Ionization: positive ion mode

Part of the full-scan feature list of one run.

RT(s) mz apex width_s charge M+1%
1003 696.654 3.4e1 12 - -
1003 406.332 3.3e1 10 - -
1003 508.487 2.4e1 5 - -
1003 545.475 1.9e1 6 - -
1003 452.389 1.2e1 4 - -
1004 632.603 5.0e1 6 - -
1004 610.626 4.9e1 5 - -
1004 579.565 3.9e1 5 - -
1004 672.633 3.5e1 6 - -
1004 635.610 3.4e1 5 - -
1004 512.519 2.6e1 5 - -
1004 532.491 1.9e1 5 - -
1004 259.157 1.2e1 5 - -
1005 616.573 5.2e1 11 - -
1005 652.656 3.8e1 3 - -
1005 560.518 3.4e1 16 - -
1005 599.537 2.6e1 6 - -
1005 496.495 2.2e1 9 - -
1005 676.670 4.3e1 10 - -
1005 567.565 3.6e1 20 - -
1005 523.499 3.2e1 4 - -
1005 659.627 2.9e1 5 - -
1005 716.694 2.8e1 3 - -
1005 549.508 2.5e1 3 - -
1005 572.514 2.4e1 5 - -
1005 103.959 2.2e1 10 - -
1006 648.644 5.1e1 10 - -
1006 644.606 4.4e1 11 - -
1006 621.615 3.9e1 4 - -
1006 473.357 2.3e1 5 - -
1006 734.673 2.2e1 4 - -
1006 507.466 2.2e1 5 - -
1006 506.467 1.8e1 3 - -
1006 556.586 1.8e1 5 - -
1006 557.466 1.5e1 4 - -
1006 536.517 4.9e1 13 - -
1006 593.577 4.3e1 9 - -
1006 565.546 4.0e1 10 - -
1006 574.531 3.6e1 31 - -
1006 571.484 2.3e1 14 - -
1006 440.364 1.6e1 5 - -
1006 719.708 1.4e1 5 - -
1007 554.573 4.4e1 4 - -
1007 589.550 3.5e1 11 - -
1007 399.311 2.7e1 4 - -
1007 654.594 2.0e1 3 - -
1007 763.536 1.6e1 4 - -
1007 605.583 4.7e1 4 - -
1007 569.586 2.4e1 3 - -
1007 523.507 2.1e1 5 - -
1007 687.665 1.5e1 5 - -
1008 670.627 3.3e1 4 - -
1008 575.528 3.2e1 8 - -
1008 546.504 2.5e1 9 - -
1008 712.654 2.3e1 5 - -
1008 102.088 1.7e1 5 - -
1008 542.572 1.7e1 6 - -
1008 491.437 1.5e1 4 - -
1008 495.470 1.2e1 7 - -
1008 538.536 4.5e1 4 - -
1008 385.298 3.6e1 10 - -
1008 643.583 3.3e1 16 - -
1008 355.283 2.1e1 3 - -
1008 742.723 1.8e1 4 - -
1008 533.379 1.8e1 9 - -
1008 486.499 1.0e1 5 - -
1009 338.349 4.4e1 7 - -
1009 662.661 4.2e1 6 - -
1009 551.527 3.5e1 10 - -
1009 401.294 3.4e1 5 - -
1009 751.541 3.1e1 13 - -
1009 557.474 2.4e1 5 - -
1009 764.536 2.3e1 4 - -
1009 124.091 1.8e1 31 - -
1009 645.606 3.8e1 8 - -
1010 664.674 4.7e1 13 - -
1010 549.517 3.0e1 5 - -
1010 539.536 3.0e1 4 - -
1010 407.340 1.8e1 8 - -
1010 690.680 4.3e1 8 - -
1010 688.668 3.7e1 11 - -
1010 548.515 3.1e1 3 - -
1010 429.319 2.8e1 8 - -
1010 545.471 2.6e1 6 - -
1010 103.961 2.3e1 7 - -
1010 528.556 2.0e1 8 - -
1010 170.098 1.3e1 7 - -
1010 623.396 1.1e1 4 - -
1011 581.580 4.3e1 15 - -
1011 579.562 4.2e1 6 - -
1011 663.662 3.5e1 9 - -
1011 641.568 2.8e1 6 - -
1011 487.370 2.3e1 7 - -
1011 664.485 1.6e1 3 - -
1011 570.473 1.5e1 4 - -
1011 541.440 1.1e1 7 - -
1011 358.270 1.0e1 4 - -
1011 467.415 8.2e0 5 - -
1011 607.597 5.3e1 5 - -
1011 674.665 4.1e1 5 - -
1011 588.544 3.7e1 6 - -
1011 313.236 3.0e1 5 - -
1011 525.515 2.8e1 7 - -
1011 537.518 2.7e1 3 - -
1011 687.648 2.3e1 4 - -
1012 605.575 5.1e1 10 - -
1012 401.303 3.9e1 4 - -
1012 415.297 3.3e1 6 - -
1012 520.483 2.7e1 14 - -
1012 531.461 2.4e1 8 - -
1012 518.470 2.2e1 7 - -
1012 129.991 1.9e1 12 - -
1012 500.515 1.9e1 3 - -
1012 527.534 1.6e1 4 - -
1012 484.484 1.5e1 3 - -
1012 541.141 1.4e1 3 - -
1012 542.126 1.2e1 4 - -
1012 591.563 4.8e1 6 - -
1012 563.539 3.7e1 4 - -
1012 414.270 3.5e1 5 - -
1012 547.498 2.9e1 7 - -
1012 399.316 2.9e1 9 - -
1012 523.493 2.4e1 4 - -
1012 528.419 2.0e1 4 - -
1012 250.183 1.6e1 5 - -
1012 514.531 1.4e1 4 - -
1013 621.609 4.6e1 10 - -
1013 588.553 4.4e1 5 - -
1013 371.285 3.4e1 6 - -
1013 642.584 2.7e1 4 - -
1013 510.506 2.6e1 6 - -
1013 508.484 2.6e1 5 - -
1013 512.526 2.3e1 5 - -
1013 719.715 2.2e1 4 - -
1013 102.088 2.1e1 3 - -
1013 443.333 2.1e1 8 - -
1013 408.355 1.0e1 2 - -
1013 619.598 4.7e1 22 - -
1013 217.111 3.2e1 5 - -
1013 535.497 3.2e1 4 - -
1013 549.508 3.1e1 4 - -
1013 575.532 2.8e1 5 - -
1013 511.510 2.4e1 5 - -
1013 112.086 1.9e1 5 - -
1014 652.658 5.2e1 6 - -
1014 633.611 4.3e1 7 - -
1014 690.694 3.4e1 4 - -
1014 573.508 3.1e1 8 - -
1014 494.468 2.3e1 5 - -
1014 674.653 4.2e1 4 - -
1014 393.310 3.9e1 3 - -
1014 635.632 3.7e1 10 - -
1014 556.579 2.4e1 5 - -
1014 756.723 1.9e1 5 - -
1014 556.434 1.2e1 4 - -
1015 628.570 3.1e1 4 - -
1015 555.567 2.7e1 5 - -
1015 586.531 2.6e1 9 - -
1015 273.175 2.2e1 8 - -
1015 503.421 1.5e1 4 - -
1015 720.566 1.5e1 4 - -
1015 550.538 4.8e1 15 - -
1015 538.531 4.7e1 5 - -
1015 524.517 4.6e1 12 - -
1015 357.262 4.1e1 6 - -
1015 656.599 3.7e1 12 - -
1015 640.586 3.4e1 3 - -
1015 746.738 1.8e1 4 - -
1016 562.525 5.1e1 5 - -
1016 602.569 4.9e1 4 - -
1016 577.545 4.6e1 17 - -
1016 670.624 3.5e1 4 - -
1016 536.522 3.3e1 7 - -
1016 657.618 3.2e1 5 - -
1016 683.595 3.0e1 5 - -
1016 170.102 1.2e1 5 - -
1016 568.591 5.0e1 6 - -
1016 624.641 4.9e1 13 - -
1016 609.623 3.6e1 6 - -
1016 526.536 3.2e1 6 1 49
1016 718.718 2.6e1 5 - -
1016 217.106 2.5e1 6 - -
1016 507.459 1.8e1 6 - -
1016 731.635 1.6e1 4 - -
1016 149.936 9.1e0 9 - -
1017 635.615 4.3e1 4 - -
1017 645.606 4.1e1 3 - -
1017 570.604 2.5e1 4 1 40
1017 535.493 2.4e1 4 - -
1017 658.616 4.0e1 3 - -
1017 659.603 3.3e1 4 - -
1017 718.694 3.2e1 7 - -
1017 765.484 2.7e1 4 - -
1017 730.716 2.5e1 5 - -
1017 675.527 1.7e1 3 - -
1017 111.020 1.7e1 6 - -
1017 112.019 9.1e0 5 - -
1018 537.511 2.6e1 7 - -
1018 414.278 2.5e1 7 - -
1018 102.092 1.9e1 7 - -
1018 690.698 3.8e1 4 - -
1018 666.706 2.7e1 4 - -
1019 642.603 3.2e1 5 - -
1019 643.592 3.0e1 4 - -
1019 547.489 2.4e1 3 - -
1019 641.577 2.4e1 4 - -
1019 399.309 2.3e1 3 - -
1019 499.397 1.6e1 5 - -
1019 952.605 2.2e1 3 - -
1019 559.500 2.2e1 8 - -
1019 677.489 2.1e1 3 - -
1020 407.338 3.8e1 4 - -
1020 685.453 3.1e1 5 - -
1020 303.309 2.9e1 3 - -
1020 112.090 2.3e1 8 - -
1020 360.336 4.6e1 4 - -
1020 193.162 3.5e1 3 - -
1020 527.427 1.5e1 5 - -
1021 697.657 4.3e1 6 - -
1021 678.690 4.3e1 4 - -
1021 338.620 3.1e1 2 - -
1021 524.527 3.6e1 3 - -
1021 615.553 3.4e1 10 - -
1021 706.720 3.0e1 3 - -
1021 539.543 2.8e1 4 - -
1021 951.563 1.7e1 4 - -
1021 503.433 1.1e1 4 - -
1022 961.582 4.7e1 5 - -
1022 549.528 3.3e1 3 - -
1022 655.604 3.3e1 6 - -
1022 586.516 3.0e1 6 - -
1022 545.477 2.7e1 5 - -
1022 528.424 1.9e1 6 - -
1022 968.639 1.4e1 5 - -
1022 548.516 4.8e1 6 - -
1022 510.502 3.8e1 10 - -
1022 612.550 3.4e1 4 - -
1022 443.343 3.4e1 11 - -
1022 429.316 2.9e1 8 - -
1022 508.471 2.5e1 5 - -
1022 715.665 1.7e1 4 - -
1023 638.653 5.0e1 3 - -
1023 526.530 4.7e1 4 - -
1023 562.535 4.5e1 3 - -
1023 401.295 4.2e1 3 - -
1023 585.500 2.9e1 8 - -
1023 647.620 5.1e1 9 - -
1023 617.580 4.9e1 13 - -
1023 933.529 3.8e1 6 - -
1023 385.297 3.7e1 15 - -
1023 714.677 3.4e1 3 - -
1023 893.507 3.2e1 6 - -
1023 525.521 3.1e1 10 - -
1023 530.472 2.4e1 5 - -
1023 556.578 2.3e1 5 - -
1023 111.021 1.8e1 9 - -
1024 563.527 4.5e1 6 - -
1024 645.615 4.4e1 10 - -
1024 553.548 3.9e1 14 - -
1024 659.622 3.6e1 7 - -
1024 641.589 3.4e1 6 - -
1024 570.493 3.2e1 5 - -
1024 853.462 2.1e1 7 - -
1024 577.398 2.1e1 4 - -
1024 756.739 1.8e1 3 - -
1024 471.360 1.7e1 5 - -
1024 515.417 1.6e1 5 - -
1024 663.638 5.3e1 4 - -
1024 536.523 4.8e1 8 - -
1024 615.562 4.8e1 9 - -
1024 720.711 3.8e1 4 - -
1024 313.243 3.1e1 8 - -
1024 371.285 2.8e1 7 - -
1024 709.658 1.9e1 3 - -
1024 542.439 1.6e1 5 - -
1024 261.140 1.5e1 9 - -
1024 420.343 1.3e1 4 - -
1025 588.545 4.7e1 4 - -
1025 651.654 4.6e1 12 - -
1025 549.512 4.3e1 4 - -
1025 628.565 4.1e1 4 - -
1025 546.501 3.4e1 13 - -
1025 523.498 3.2e1 5 - -
1025 685.646 3.1e1 6 - -
1025 732.736 2.2e1 8 - -
1025 129.991 2.0e1 11 - -
1025 498.401 1.8e1 7 - -
1025 702.541 1.8e1 5 - -
1025 694.709 4.7e1 5 - -
1025 696.657 4.6e1 4 - -
1025 637.639 4.5e1 11 - -
1025 675.656 4.0e1 4 - -
1025 512.525 3.9e1 6 - -
1025 677.687 3.9e1 6 - -
1025 583.488 2.2e1 3 - -
1025 327.255 1.5e1 9 - -
1026 595.595 5.3e1 9 - -
1026 617.569 4.9e1 7 - -
1026 647.635 4.9e1 5 - -
1026 591.570 4.4e1 6 - -
1026 563.538 4.2e1 5 - -
1026 587.523 4.1e1 7 - -
1026 146.982 3.8e1 8 - -
1026 406.334 3.7e1 13 - -
1026 671.617 3.5e1 15 - -
1026 547.494 3.4e1 4 - -
1026 599.521 3.3e1 4 - -
1026 790.539 3.1e1 5 - -
1026 520.489 3.0e1 17 - -
1026 503.441 1.5e1 3 - -
1026 601.553 3.9e1 4 - -
1026 587.533 3.8e1 12 - -
1026 539.538 3.8e1 4 - -
1026 561.519 3.5e1 8 - -
1026 710.682 3.5e1 7 - -
1026 535.501 3.2e1 6 - -
1026 532.482 2.6e1 7 - -
1026 506.477 2.4e1 3 - -
1027 565.548 4.9e1 14 - -
1027 401.296 4.3e1 2 - -
1027 682.645 4.2e1 5 - -
1027 643.601 4.1e1 4 - -
1027 689.670 3.3e1 6 - -
1027 961.577 2.3e1 4 - -
1027 410.353 1.8e1 8 - -
1027 672.639 5.3e1 7 - -
1027 548.516 5.2e1 2 - -
1027 574.526 4.8e1 5 - -
1027 560.525 3.9e1 3 - -
1027 732.712 3.7e1 7 - -
1027 724.684 3.1e1 5 - -
1027 954.642 2.1e1 7 - -
1027 442.315 1.3e1 6 - -
1027 322.310 1.2e1 4 - -
1028 589.547 4.4e1 3 - -
1028 698.651 4.2e1 12 - -
1028 537.516 3.3e1 2 - -
1028 611.636 3.0e1 11 - -
1028 625.546 2.5e1 5 - -
1028 803.570 2.1e1 4 - -
1028 656.601 4.8e1 4 - -
1028 686.662 4.4e1 4 - -
1028 657.613 3.5e1 8 - -
1028 720.700 3.3e1 7 - -
1028 494.466 3.0e1 4 - -
1028 507.464 2.4e1 3 - -
1028 758.750 2.1e1 3 - -
1028 112.087 1.9e1 6 - -
1028 499.400 1.3e1 3 - -
1029 623.630 4.6e1 7 - -
1029 534.505 4.2e1 11 - -
1029 521.484 3.2e1 12 - -
1029 585.512 2.6e1 4 - -
1029 466.430 1.8e1 4 - -
1029 623.616 5.3e1 6 - -
1029 631.601 4.6e1 5 - -
1029 704.711 4.1e1 4 - -
1029 560.512 3.5e1 4 - -
1029 512.516 3.2e1 6 - -
1029 731.676 2.9e1 3 - -
1029 619.446 2.3e1 3 - -
1029 744.737 2.1e1 5 - -
1029 679.463 1.5e1 5 - -
1030 684.636 3.9e1 3 - -
1030 539.546 3.3e1 3 - -
1030 613.540 3.1e1 3 - -
1030 584.501 2.6e1 5 - -
1030 711.674 2.5e1 5 - -
1030 526.441 2.3e1 5 1 54
1030 771.690 2.0e1 6 - -
1030 105.957 1.5e1 7 - -
1030 686.647 4.5e1 11 - -
1030 844.654 3.5e1 6 1 63
1030 740.697 2.9e1 18 - -
1030 226.960 1.7e1 7 - -
1030 331.211 1.6e1 5 - -
1031 669.602 4.4e1 4 - -
1031 575.536 4.1e1 13 - -
1031 688.439 2.3e1 3 - -
1031 581.578 5.0e1 9 - -
1031 572.512 4.2e1 8 - -
1031 445.324 3.8e1 6 - -
1031 558.493 2.8e1 8 - -
1031 485.383 2.0e1 7 - -
1031 542.446 2.0e1 3 - -
1031 515.437 1.9e1 4 - -
1031 533.371 1.7e1 7 - -
1032 603.571 4.8e1 4 - -
1032 659.621 4.6e1 9 - -
1032 551.534 4.4e1 29 - -
1032 357.265 4.4e1 13 - -
1032 645.595 4.3e1 5 - -
1032 573.517 3.9e1 11 - -
1032 694.695 3.7e1 5 - -
1032 547.505 3.4e1 8 - -
1032 600.541 3.4e1 5 - -
1032 523.503 3.3e1 8 - -
1032 421.333 2.5e1 5 - -
1032 688.666 5.0e1 4 - -
1032 601.544 4.4e1 8 - -
